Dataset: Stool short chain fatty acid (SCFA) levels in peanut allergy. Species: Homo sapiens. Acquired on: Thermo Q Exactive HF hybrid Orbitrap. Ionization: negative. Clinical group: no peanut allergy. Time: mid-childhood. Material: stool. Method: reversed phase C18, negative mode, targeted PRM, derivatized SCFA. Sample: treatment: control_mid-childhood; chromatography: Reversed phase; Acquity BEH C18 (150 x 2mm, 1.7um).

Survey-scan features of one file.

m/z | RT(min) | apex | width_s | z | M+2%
188.0672 | 4.91 | 1.2e4 | 15 | - | -
203.0337 | 4.91 | 1.2e4 | 8 | - | -
335.1111 | 4.91 | 1.1e4 | 3 | - | -
214.8326 | 4.91 | 5.0e4 | 67 | - | -
349.9376 | 4.91 | 1.2e4 | 8 | - | -
248.1153 | 4.91 | 1.1e4 | 22 | - | -
299.0899 | 4.91 | 1.1e4 | 3 | - | -
188.8871 | 4.91 | 9.9e3 | 2 | - | -
201.0891 | 4.92 | 1.2e4 | 8 | - | -
186.0667 | 4.92 | 1.1e4 | 4 | - | -
220.1466 | 4.92 | 3.1e4 | 78 | - | -
184.9181 | 4.92 | 1.2e4 | 19 | - | -
174.9965 | 4.92 | 1.1e4 | 5 | - | -
174.0778 | 4.93 | 3.5e4 | 78 | - | -
216.8299 | 4.93 | 1.8e4 | 43 | - | -
176.0822 | 4.93 | 1.7e4 | 64 | - | -
158.0562 | 4.93 | 1.4e4 | 6 | - | -
267.1002 | 4.93 | 1.4e4 | 12 | - | -
166.0726 | 4.93 | 1.4e4 | 37 | - | -
175.0265 | 4.93 | 1.3e4 | 4 | - | -
303.0849 | 4.93 | 1.3e4 | 7 | - | -
206.1043 | 4.93 | 1.2e4 | 2 | - | -
202.0618 | 4.93 | 1.2e4 | 15 | - | -
163.0268 | 4.93 | 1.2e4 | 4 | - | -
252.1103 | 4.93 | 1.2e4 | 6 | - | -
235.0947 | 4.93 | 1.1e4 | 8 | - | -
180.0520 | 4.93 | 1.1e4 | 6 | - | -
315.1214 | 4.93 | 1.1e4 | 4 | - | -
151.0392 | 4.93 | 1.0e4 | 4 | - | -
172.0721 | 4.93 | 1.4e4 | 13 | - | -
170.0119 | 4.93 | 1.3e4 | 3 | - | -
187.0386 | 4.93 | 1.3e4 | 26 | - | -
161.0552 | 4.93 | 1.2e4 | 2 | - | -
261.8924 | 4.94 | 1.2e4 | 19 | - | -
224.0674 | 4.94 | 5.7e4 | 7 | - | -
204.0774 | 4.94 | 1.7e4 | 28 | - | -
199.0388 | 4.94 | 1.6e4 | 43 | - | -
282.1110 | 4.94 | 1.6e4 | 42 | - | -
226.0467 | 4.94 | 1.4e4 | 4 | - | -
180.9574 | 4.94 | 1.3e4 | 3 | - | -
291.1214 | 4.94 | 1.3e4 | 7 | - | -
161.0348 | 4.94 | 1.1e4 | 5 | - | -
288.1105 | 4.94 | 1.1e4 | 5 | - | -
197.0561 | 4.94 | 1.1e4 | 2 | - | -
183.0881 | 4.94 | 1.1e4 | 2 | - | -
217.0496 | 4.94 | 1.1e4 | 3 | - | -
268.0954 | 4.94 | 1.1e4 | 4 | - | -
265.1056 | 4.94 | 1.0e4 | 3 | - | -
206.0334 | 4.94 | 1.0e4 | 3 | - | -
153.0773 | 4.94 | 1.3e4 | 12 | - | -
236.8777 | 4.94 | 1.0e4 | 2 | - | -
252.9035 | 4.95 | 1.1e4 | 5 | - | -
239.1288 | 4.95 | 1.1e4 | 13 | - | -
253.8607 | 4.95 | 1.1e4 | 4 | - | -
257.1157 | 4.95 | 1.5e4 | 58 | - | -
304.1054 | 4.95 | 1.2e4 | 4 | - | -
198.8849 | 4.95 | 1.1e4 | 12 | - | -
174.9143 | 4.95 | 1.1e4 | 7 | - | -
208.9370 | 4.95 | 1.1e4 | 5 | - | -
152.9774 | 4.95 | 1.0e4 | 6 | - | -
233.1043 | 4.96 | 1.0e4 | 2 | - | -
166.9071 | 4.96 | 1.1e4 | 15 | - | -
250.8875 | 4.96 | 1.0e4 | 2 | - | -
175.0269 | 4.97 | 1.3e4 | 6 | - | -
300.1216 | 4.97 | 1.2e4 | 11 | - | -
151.0253 | 4.97 | 1.2e4 | 8 | - | -
268.1053 | 4.97 | 1.1e4 | 5 | - | -
332.1116 | 4.97 | 1.1e4 | 3 | - | -
335.1113 | 4.97 | 1.0e4 | 2 | - | -
253.0844 | 4.98 | 1.6e4 | 37 | - | -
164.9341 | 4.98 | 1.3e4 | 63 | - | -
312.1217 | 4.98 | 1.2e4 | 6 | - | -
186.0431 | 4.98 | 1.1e4 | 5 | - | -
178.0251 | 4.98 | 1.0e4 | 2 | - | -
182.9209 | 4.99 | 2.5e4 | 3 | - | -
309.0954 | 4.99 | 1.2e4 | 3 | - | -
195.0018 | 4.99 | 1.0e4 | 7 | - | -
263.8894 | 4.99 | 1.0e4 | 3 | - | -
230.0781 | 5.00 | 1.4e4 | 6 | - | -
280.0688 | 5.01 | 1.0e4 | 8 | - | -
260.1154 | 5.02 | 1.1e4 | 5 | - | -
232.9222 | 5.02 | 1.0e4 | 4 | - | -
289.8903 | 5.02 | 1.0e4 | 7 | - | -
306.9192 | 5.02 | 1.2e4 | 26 | - | -
164.0346 | 5.02 | 1.2e4 | 4 | - | -
172.9406 | 5.02 | 1.0e4 | 3 | - | -
209.9350 | 5.03 | 1.0e4 | 6 | - | -
291.8837 | 5.03 | 1.0e4 | 3 | - | -
205.8667 | 5.04 | 1.6e4 | 33 | - | -
161.0348 | 5.04 | 1.3e4 | 4 | - | -
228.0624 | 5.04 | 1.3e4 | 7 | - | -
180.0520 | 5.04 | 1.1e4 | 2 | - | -
235.0947 | 5.04 | 1.0e4 | 2 | - | -
230.7662 | 5.05 | 1.1e4 | 2 | - | -
187.8730 | 5.05 | 9.9e3 | 7 | - | -
173.0827 | 5.06 | 2.7e4 | 6 | - | -
165.0186 | 5.06 | 1.3e4 | 11 | - | -
246.9420 | 5.06 | 1.3e4 | 61 | - | -
174.9964 | 5.06 | 1.1e4 | 3 | - | -
153.8677 | 5.07 | 1.1e4 | 3 | - | -
